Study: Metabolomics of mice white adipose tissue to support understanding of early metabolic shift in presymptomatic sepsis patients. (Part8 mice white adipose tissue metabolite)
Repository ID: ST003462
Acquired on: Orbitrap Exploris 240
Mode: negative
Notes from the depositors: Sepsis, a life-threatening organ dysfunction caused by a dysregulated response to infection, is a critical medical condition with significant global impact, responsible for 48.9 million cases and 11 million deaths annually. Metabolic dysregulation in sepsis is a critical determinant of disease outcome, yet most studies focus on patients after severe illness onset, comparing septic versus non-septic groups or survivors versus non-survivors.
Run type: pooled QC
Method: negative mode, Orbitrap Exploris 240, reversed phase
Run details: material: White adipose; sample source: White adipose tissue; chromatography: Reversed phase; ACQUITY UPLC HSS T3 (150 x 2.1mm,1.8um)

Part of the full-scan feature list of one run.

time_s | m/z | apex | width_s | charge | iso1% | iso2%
10 | 161.885 | 5.0e4 | 18 | - | - | -
11 | 230.766 | 1.3e5 | 15 | - | - | -
11 | 308.864 | 1.0e5 | 16 | - | - | -
11 | 654.720 | 5.7e4 | 15 | - | - | -
11 | 466.792 | 5.5e4 | 44 | - | - | -
11 | 611.717 | 5.0e4 | 21 | - | - | -
12 | 241.083 | 4.4e4 | 15 | - | - | -
12 | 145.941 | 7.2e4 | 25 | - | - | -
12 | 408.789 | 3.8e4 | 16 | - | - | -
12 | 108.936 | 3.3e4 | 14 | - | - | -
13 | 138.860 | 8.5e4 | 22 | - | - | -
13 | 148.919 | 5.5e4 | 63 | - | - | -
13 | 146.935 | 5.0e4 | 20 | - | - | -
13 | 198.803 | 3.2e4 | 12 | - | - | -
14 | 263.866 | 4.4e4 | 54 | - | - | -
14 | 180.879 | 3.4e4 | 13 | - | - | -
15 | 459.799 | 3.5e4 | 16 | - | - | -
16 | 344.866 | 2.0e5 | 36 | 1 | 18 | -
16 | 234.761 | 1.4e5 | 16 | - | - | -
16 | 178.880 | 6.2e4 | 28 | - | - | -
16 | 172.938 | 4.6e4 | 35 | - | - | -
16 | 255.770 | 4.4e4 | 19 | - | - | -
16 | 253.773 | 4.0e4 | 10 | - | - | -
16 | 270.866 | 3.7e4 | 28 | - | - | -
16 | 320.858 | 3.6e4 | 9 | - | - | -
16 | 562.728 | 3.6e4 | 14 | - | - | -
16 | 197.940 | 1.2e5 | 42 | - | - | -
16 | 196.941 | 1.1e5 | 39 | - | - | -
16 | 236.759 | 5.7e4 | 15 | - | - | -
16 | 298.835 | 4.1e4 | 16 | - | - | -
16 | 418.796 | 3.5e4 | 42 | - | - | -
17 | 199.936 | 7.2e4 | 36 | - | - | -
17 | 142.947 | 5.2e4 | 32 | - | - | -
18 | 159.869 | 1.2e5 | 27 | - | - | -
18 | 342.871 | 3.6e4 | 23 | - | - | -
19 | 416.797 | 6.9e4 | 44 | - | - | -
19 | 154.947 | 1.5e5 | 45 | - | - | -
19 | 168.946 | 3.4e4 | 45 | - | - | -
21 | 215.926 | 4.4e4 | 37 | - | - | -
21 | 169.945 | 4.1e4 | 29 | - | - | -
22 | 461.795 | 1.2e5 | 51 | - | - | -
23 | 200.933 | 7.3e4 | 47 | - | - | -
23 | 145.934 | 3.4e4 | 9 | - | - | -
24 | 346.865 | 5.6e4 | 54 | - | - | -
26 | 315.864 | 1.0e5 | 47 | - | - | -
30 | 463.794 | 1.1e5 | 52 | - | - | -
30 | 122.894 | 5.4e4 | 60 | - | - | -
32 | 464.796 | 3.2e4 | 38 | - | - | -
33 | 151.897 | 5.6e4 | 53 | - | - | -
33 | 146.935 | 4.2e4 | 40 | - | - | -
34 | 155.910 | 6.7e4 | 47 | - | - | -
36 | 100.905 | 3.4e4 | 7 | - | - | -
37 | 145.934 | 3.5e4 | 7 | - | - | -
37 | 462.797 | 3.2e4 | 36 | - | - | -
38 | 153.913 | 2.0e5 | 53 | - | - | -
38 | 133.907 | 1.2e5 | 46 | - | - | -
38 | 103.920 | 5.4e4 | 61 | - | - | -
38 | 240.872 | 3.9e4 | 32 | - | - | -
38 | 223.839 | 3.2e4 | 29 | - | - | -
39 | 169.907 | 7.8e4 | 47 | - | - | -
39 | 257.819 | 5.4e4 | 38 | - | - | -
40 | 267.848 | 3.3e4 | 51 | - | - | -
41 | 191.867 | 3.5e4 | 38 | - | - | -
42 | 123.902 | 1.9e5 | 62 | - | - | -
42 | 123.878 | 1.3e5 | 41 | - | - | -
42 | 119.908 | 6.0e4 | 3 | - | - | -
43 | 102.934 | 8.3e4 | 22 | - | - | -
45 | 455.786 | 3.8e4 | 44 | - | - | -
50 | 500.784 | 4.2e4 | 32 | - | - | -
51 | 242.887 | 7.6e4 | 43 | - | - | -
51 | 309.856 | 5.6e4 | 33 | - | - | -
51 | 195.907 | 3.8e4 | 47 | - | - | -
51 | 116.929 | 2.1e5 | 32 | - | - | -
51 | 209.834 | 2.1e5 | 35 | - | - | -
51 | 129.867 | 1.8e5 | 40 | - | - | -
51 | 189.870 | 1.6e5 | 44 | - | - | -
51 | 213.873 | 1.3e5 | 35 | - | - | -
51 | 173.926 | 1.3e5 | 3 | - | - | -
51 | 144.923 | 1.1e5 | 7 | - | - | -
51 | 143.884 | 1.1e5 | 38 | - | - | -
51 | 238.875 | 1.0e5 | 42 | - | - | -
51 | 119.908 | 9.0e4 | 3 | - | - | -
51 | 85.946 | 8.9e4 | 4 | - | - | -
51 | 197.808 | 8.7e4 | 11 | - | - | -
51 | 165.844 | 8.6e4 | 34 | - | - | -
51 | 293.885 | 8.3e4 | 23 | - | - | -
51 | 265.890 | 8.3e4 | 14 | - | - | -
51 | 352.853 | 8.0e4 | 39 | - | - | -
51 | 148.879 | 8.0e4 | 43 | - | - | -
51 | 252.916 | 7.9e4 | 45 | - | - | -
51 | 303.913 | 7.0e4 | 27 | - | - | -
51 | 195.811 | 6.9e4 | 15 | - | - | -
51 | 145.881 | 6.5e4 | 43 | - | - | -
51 | 275.919 | 6.4e4 | 29 | - | - | -
51 | 210.879 | 6.4e4 | 19 | - | - | -
51 | 228.846 | 5.5e4 | 34 | - | - | -
51 | 171.879 | 5.4e4 | 40 | - | - | -
51 | 283.856 | 4.9e4 | 13 | - | - | -
51 | 230.843 | 4.5e4 | 21 | - | - | -
51 | 99.926 | 4.2e4 | 3 | - | - | -
51 | 203.844 | 4.1e4 | 7 | - | - | -
51 | 179.842 | 3.9e4 | 31 | - | - | -
51 | 199.805 | 3.9e4 | 22 | - | - | -
51 | 101.934 | 3.8e4 | 4 | - | - | -
51 | 130.936 | 3.8e4 | 4 | - | - | -
51 | 285.853 | 3.7e4 | 12 | - | - | -
51 | 173.876 | 3.6e4 | 24 | - | - | -
51 | 257.857 | 3.3e4 | 11 | - | - | -
51 | 115.921 | 3.3e4 | 4 | - | - | -
52 | 141.912 | 4.8e4 | 45 | - | - | -
54 | 326.830 | 1.1e5 | 7 | - | - | -
54 | 215.927 | 6.1e4 | 6 | - | - | -
54 | 349.868 | 5.3e4 | 11 | - | - | -
54 | 207.919 | 5.1e4 | 8 | - | - | -
54 | 159.894 | 4.0e4 | 22 | - | - | -
54 | 328.828 | 3.7e4 | 10 | - | - | -
54 | 316.801 | 3.6e4 | 6 | - | - | -
54 | 455.759 | 3.5e4 | 40 | - | - | -
55 | 307.856 | 1.9e5 | 58 | - | - | -
55 | 128.878 | 1.2e5 | 10 | - | - | -
55 | 334.838 | 1.2e5 | 8 | 1 | 21 | -
55 | 221.842 | 1.1e5 | 47 | - | - | -
55 | 187.861 | 1.0e5 | 7 | - | - | -
55 | 453.786 | 8.4e4 | 54 | 1 | 16 | -
55 | 197.890 | 7.4e4 | 7 | - | - | -
55 | 159.869 | 7.2e4 | 8 | - | - | -
55 | 210.885 | 5.1e4 | 6 | - | - | -
55 | 163.929 | 4.9e4 | 7 | - | - | -
55 | 193.877 | 4.8e4 | 8 | - | - | -
55 | 178.880 | 4.2e4 | 7 | - | - | -
55 | 342.871 | 3.4e4 | 8 | - | - | -
56 | 160.893 | 3.6e4 | 62 | - | - | -
57 | 126.881 | 1.8e5 | 8 | - | - | -
57 | 170.871 | 1.6e5 | 10 | - | - | -
57 | 172.868 | 1.1e5 | 8 | - | - | -
57 | 164.836 | 8.2e4 | 7 | - | - | -
57 | 183.848 | 8.0e4 | 6 | - | - | -
57 | 189.858 | 5.9e4 | 6 | - | - | -
57 | 248.887 | 4.3e4 | 7 | - | - | -
57 | 141.868 | 4.2e4 | 12 | - | - | -
57 | 212.882 | 4.2e4 | 7 | - | - | -
57 | 238.858 | 3.8e4 | 5 | - | - | -
57 | 185.845 | 3.7e4 | 8 | - | - | -
57 | 343.870 | 3.4e4 | 5 | - | - | -
58 | 153.900 | 6.9e4 | 7 | - | - | -
58 | 265.851 | 4.3e4 | 43 | - | - | -
58 | 336.835 | 4.1e4 | 6 | - | - | -
58 | 255.822 | 5.0e4 | 37 | - | - | -
59 | 246.965 | 6.1e4 | 8 | - | - | -
60 | 223.902 | 1.5e5 | 52 | - | - | -
60 | 133.907 | 1.3e5 | 15 | - | - | -
60 | 248.904 | 1.0e5 | 35 | - | - | -
60 | 220.909 | 7.2e4 | 39 | - | - | -
60 | 157.863 | 5.6e4 | 7 | - | - | -
60 | 332.796 | 5.0e4 | 5 | - | - | -
60 | 161.926 | 5.0e4 | 51 | - | - | -
60 | 159.860 | 3.4e4 | 5 | - | - | -
60 | 178.949 | 1.8e5 | 4 | - | - | -
60 | 179.936 | 1.8e5 | 58 | - | - | -
60 | 402.917 | 1.6e5 | 3 | 1 | 40 | 32
60 | 294.880 | 1.5e5 | 4 | 1 | 21 | 38
60 | 205.936 | 6.5e4 | 42 | - | - | -
60 | 365.884 | 6.4e4 | 4 | - | - | -
60 | 275.906 | 5.7e4 | 4 | - | - | -
60 | 117.936 | 5.1e4 | 57 | - | - | -
60 | 580.802 | 4.9e4 | 3 | - | - | -
60 | 405.864 | 4.7e4 | 3 | - | - | -
60 | 118.966 | 4.4e4 | 3 | - | - | -
60 | 328.894 | 4.0e4 | 4 | - | - | -
60 | 466.816 | 3.9e4 | 5 | - | - | -
60 | 310.857 | 3.8e4 | 4 | - | - | -
60 | 824.742 | 3.7e4 | 2 | - | - | -
60 | 289.949 | 3.6e4 | 3 | - | - | -
60 | 421.841 | 3.4e4 | 4 | - | - | -
60 | 342.825 | 3.4e4 | 14 | - | - | -
61 | 134.875 | 1.9e5 | 4 | - | - | -
61 | 302.874 | 1.3e5 | 3 | - | - | -
61 | 450.844 | 1.2e5 | 4 | 1 | 9 | 28
61 | 564.828 | 1.1e5 | 3 | - | - | -
61 | 548.852 | 1.1e5 | 3 | 1 | 22 | 28
61 | 306.869 | 8.2e4 | 3 | 1 | 21 | -
61 | 144.904 | 7.9e4 | 4 | - | - | -
61 | 532.875 | 6.8e4 | 3 | 1 | 45 | -
61 | 306.907 | 6.2e4 | 4 | - | - | -
61 | 182.860 | 5.4e4 | 4 | - | - | -
61 | 138.871 | 5.0e4 | 4 | - | - | -
61 | 140.868 | 4.7e4 | 4 | - | - | -
61 | 305.909 | 4.5e4 | 4 | - | - | -
61 | 308.906 | 3.9e4 | 3 | - | - | -
61 | 102.911 | 3.9e4 | 3 | - | - | -
61 | 317.886 | 3.7e4 | 3 | - | - | -
61 | 291.883 | 3.6e4 | 3 | - | - | -
61 | 276.897 | 3.4e4 | 4 | - | - | -
61 | 260.919 | 3.3e4 | 4 | - | - | -
61 | 150.954 | 3.2e4 | 3 | - | - | -
62 | 180.862 | 1.0e5 | 4 | - | - | -
62 | 178.865 | 9.3e4 | 4 | - | - | -
62 | 138.869 | 9.1e4 | 4 | - | - | -
62 | 172.830 | 2.0e5 | 4 | - | - | -
62 | 174.829 | 1.0e5 | 3 | - | - | -
